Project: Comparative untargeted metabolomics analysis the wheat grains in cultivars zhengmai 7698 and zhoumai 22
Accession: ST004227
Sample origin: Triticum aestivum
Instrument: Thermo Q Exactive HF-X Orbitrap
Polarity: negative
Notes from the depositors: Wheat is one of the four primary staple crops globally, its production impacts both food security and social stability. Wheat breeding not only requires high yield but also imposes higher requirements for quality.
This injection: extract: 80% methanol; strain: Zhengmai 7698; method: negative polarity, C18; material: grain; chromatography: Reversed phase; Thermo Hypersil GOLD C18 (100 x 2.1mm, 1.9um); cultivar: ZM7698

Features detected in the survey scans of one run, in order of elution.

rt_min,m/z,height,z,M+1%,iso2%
6.40,523.0399,1.4e6,-,-,-
6.40,493.0491,1.4e6,-,-,-
6.40,495.0455,1.4e6,-,-,-
6.40,541.0113,1.4e6,-,-,-
6.40,535.0016,1.3e6,-,-,-
6.41,423.2368,5.4e6,-,-,-
6.41,427.0020,2.9e6,-,-,-
6.41,539.0150,1.5e6,-,-,-
6.41,427.2340,1.3e6,-,-,-
6.41,547.0589,1.2e6,-,-,-
6.42,251.0924,5.7e6,-,-,-
6.42,273.0746,2.8e6,-,-,-
6.42,561.0382,2.5e6,-,-,-
6.42,545.0251,2.0e6,-,-,-
6.42,512.9986,1.8e6,-,-,-
6.42,383.0318,1.8e6,-,-,-
6.43,341.0618,5.7e6,-,-,-
6.43,179.1070,3.3e6,-,-,-
6.43,565.0118,2.3e6,-,-,-
6.43,409.0487,1.9e6,-,-,-
6.43,511.0025,1.7e6,-,-,-
6.43,597.0185,1.7e6,-,-,-
6.43,356.9796,1.5e6,-,-,-
6.43,140.9947,1.4e6,-,-,-
6.44,355.2106,4.4e6,-,-,-
6.44,296.9783,3.8e6,-,-,-
6.44,452.9984,2.7e6,-,-,-
6.44,389.0232,2.3e6,-,-,-
6.44,457.0307,2.2e6,-,-,-
6.44,559.0218,2.0e6,-,-,-
6.44,388.9859,1.9e6,-,-,-
6.44,400.9858,1.8e6,-,-,-
6.44,509.0053,1.6e6,-,-,-
6.44,422.9893,1.6e6,-,-,-
6.44,390.9828,1.3e6,-,-,-
6.44,505.0303,1.3e6,-,-,-
6.44,308.9791,1.3e6,-,-,-
6.44,395.0318,1.2e6,-,-,-
6.44,424.2401,1.1e6,-,-,-
6.44,550.9948,1.1e6,-,-,-
6.45,487.3282,3.2e6,-,-,-
6.45,291.1967,1.7e6,-,-,-
6.46,567.3156,2.1e6,-,-,-
6.46,454.9952,1.8e6,-,-,-
6.46,373.0295,1.1e6,-,-,-
6.47,195.1385,4.6e6,-,-,-
6.47,229.1443,3.5e6,-,-,-
6.47,251.1264,2.4e6,-,-,-
6.47,297.0471,2.3e6,-,-,-
6.47,329.0985,2.2e6,-,-,-
6.47,589.3236,2.2e6,-,-,-
6.47,553.3002,1.9e6,-,-,-
6.47,421.0295,1.8e6,-,-,-
6.47,424.9863,1.8e6,-,-,-
6.47,142.9915,1.2e6,-,-,-
6.47,394.9762,1.1e6,-,-,-
6.47,514.9953,1.0e6,-,-,-
6.48,223.1337,2.4e6,-,-,-
6.48,565.0512,1.7e6,-,-,-
6.48,503.0334,1.3e6,-,-,-
6.49,485.3122,6.4e6,1,35,-
6.49,249.0768,2.4e6,-,-,-
6.49,205.0866,1.5e6,-,-,-
6.49,194.9873,1.0e6,-,-,-
6.50,177.0914,3.7e6,-,-,-
6.50,298.9766,1.9e6,-,-,-
6.50,392.9799,1.6e6,-,-,-
6.50,492.9920,1.1e6,-,-,-
6.51,355.0005,4.7e6,-,-,-
6.51,507.2615,3.2e6,-,-,-
6.51,547.3497,2.7e6,-,-,-
6.51,513.0364,1.7e6,-,-,-
6.51,224.0270,1.7e6,-,-,-
6.52,441.2475,1.6e6,-,-,-
6.52,502.9953,1.3e6,-,-,-
6.52,465.0355,1.2e6,-,-,-
6.52,240.0583,1.0e6,-,-,-
6.52,473.0426,1.0e6,-,-,-
6.53,373.2597,6.4e6,1,24,27
6.53,511.0209,2.1e6,-,-,-
6.53,236.9791,1.8e6,-,-,-
6.53,412.9858,1.7e6,-,-,-
6.53,359.2812,1.4e6,-,-,-
6.53,130.9915,1.1e6,-,-,-
6.53,265.1484,1.0e6,-,-,-
6.54,225.0249,1.5e6,-,-,-
6.55,349.1999,1.3e6,-,-,-
6.56,311.1867,6.7e6,1,19,-
6.56,503.3228,6.4e6,1,29,-
6.56,333.1685,3.2e6,-,-,-
6.57,359.2705,6.0e6,1,25,-
6.57,447.1981,1.8e6,-,-,-
6.57,423.2869,1.7e6,-,-,-
6.57,173.1175,1.6e6,-,-,-
6.57,571.3108,1.5e6,-,-,-
6.57,380.2139,1.5e6,-,-,-
6.58,394.9760,2.6e6,-,-,-
6.58,330.9823,2.5e6,-,-,-
6.58,629.0254,1.5e6,-,-,-
6.58,237.1495,1.4e6,-,-,-
6.58,525.0363,1.1e6,-,-,-
6.58,573.0386,1.1e6,-,-,-
6.59,344.9789,1.3e6,-,-,-
6.59,380.9791,1.1e6,-,-,-
6.61,289.1811,3.7e6,-,-,-
6.61,373.0454,3.3e6,-,-,-
6.61,601.0320,1.7e6,-,-,-
6.61,505.3386,1.3e6,-,-,-
6.61,299.0256,1.2e6,-,-,-
6.62,331.1529,3.7e6,-,-,-
6.62,377.1584,2.8e6,-,-,-
6.62,361.2865,1.4e6,-,-,-
6.62,353.2334,1.3e6,-,-,-
6.63,381.2262,5.7e6,1,19,-
6.64,255.0793,3.0e6,-,-,-
6.64,209.1179,2.7e6,-,-,-
6.64,549.0181,1.8e6,-,-,-
6.64,449.2138,1.3e6,-,-,-
6.64,524.9987,1.2e6,-,-,-
6.64,567.0082,1.0e6,-,-,-
6.65,325.2021,5.2e6,1,20,-
6.65,331.1893,3.3e6,-,-,-
6.65,513.1698,2.4e6,-,-,-
6.65,347.1842,2.2e6,-,-,-
6.65,291.1967,1.9e6,-,-,-
6.65,185.1177,1.5e6,-,-,-
6.66,221.1545,6.7e6,-,-,-
6.66,361.1635,6.1e6,1,22,-
6.66,220.1466,3.3e6,-,-,-
6.66,445.1824,3.2e6,-,-,-
6.67,195.1385,3.9e6,-,-,-
6.67,239.1288,3.0e6,-,-,-
6.67,372.9916,2.7e6,-,-,-
6.67,581.1577,1.3e6,-,-,-
6.67,429.1508,1.3e6,-,-,-
6.67,307.1166,1.3e6,-,-,-
6.68,651.0279,1.2e6,-,-,-
6.69,447.1983,2.3e6,-,-,-
6.69,301.1211,1.4e6,-,-,-
6.69,515.1858,1.3e6,-,-,-
6.69,223.1337,1.7e6,-,-,-
6.69,482.9888,1.1e6,-,-,-
6.69,332.9788,1.0e6,-,-,-
6.70,369.2284,4.9e6,1,25,-
6.70,329.1737,4.6e6,-,-,-
6.70,437.2158,2.1e6,-,-,-
6.70,443.1666,2.0e6,-,-,-
6.70,511.1541,1.6e6,-,-,-
6.71,210.0768,1.3e6,-,-,-
6.71,615.0068,1.0e6,-,-,-
6.73,459.2030,5.5e6,1,25,-
6.73,243.1601,4.8e6,-,-,-
6.73,265.1418,2.9e6,-,-,-
6.74,412.9669,6.8e6,-,-,-
6.74,346.9754,1.9e6,-,-,-
6.74,287.1867,1.7e6,-,-,-
6.74,384.1667,1.3e6,-,-,-
6.75,331.2493,3.7e6,-,-,-
6.79,390.2400,3.1e6,-,-,-
6.79,227.1651,1.4e6,-,-,-
6.79,259.1915,1.1e6,-,-,-
6.81,499.2915,1.6e6,-,-,-
6.82,287.1265,2.4e6,-,-,-
6.82,295.1916,2.4e6,-,-,-
6.82,249.1496,1.7e6,-,-,-
6.83,291.1604,2.6e6,-,-,-
6.84,361.2864,1.3e6,-,-,-
6.85,353.1138,2.3e6,-,-,-
6.86,349.2154,1.3e6,-,-,-
6.86,417.2029,1.1e6,-,-,-
6.87,315.2542,1.4e6,-,-,-
6.88,232.9841,2.3e6,-,-,-
6.88,365.2335,1.2e6,-,-,-
6.89,267.1604,1.4e6,-,-,-
6.89,343.2127,1.2e6,-,-,-
6.90,187.1334,1.5e6,-,-,-
6.90,363.2180,1.1e6,-,-,-
6.92,517.2011,5.4e6,1,24,-
6.92,585.1890,3.4e6,1,30,-
6.92,433.2809,1.8e6,-,-,-
6.92,721.1637,1.2e6,-,-,-
6.92,443.1965,1.2e6,-,-,-
6.92,397.1906,1.1e6,-,-,-
6.93,653.1766,1.8e6,-,-,-
6.93,371.1972,1.4e6,-,-,-
6.93,345.0319,1.1e6,-,-,-
6.94,277.1422,1.7e6,-,-,-
6.94,323.2228,1.3e6,-,-,-
6.94,193.0867,1.1e6,-,-,-
6.96,371.0660,1.1e6,-,-,-
6.96,445.1827,1.1e6,-,-,-
6.97,251.1652,1.4e6,-,-,-
6.99,501.3071,3.0e6,-,-,-
6.99,569.2948,1.3e6,-,-,-
7.00,341.2698,3.0e6,1,23,-
7.02,257.1759,2.4e6,-,-,-
7.02,279.1579,1.6e6,-,-,-
7.05,333.2051,1.2e6,-,-,-
7.07,462.9639,7.2e6,-,-,-
7.07,543.2970,7.1e6,1,33,8
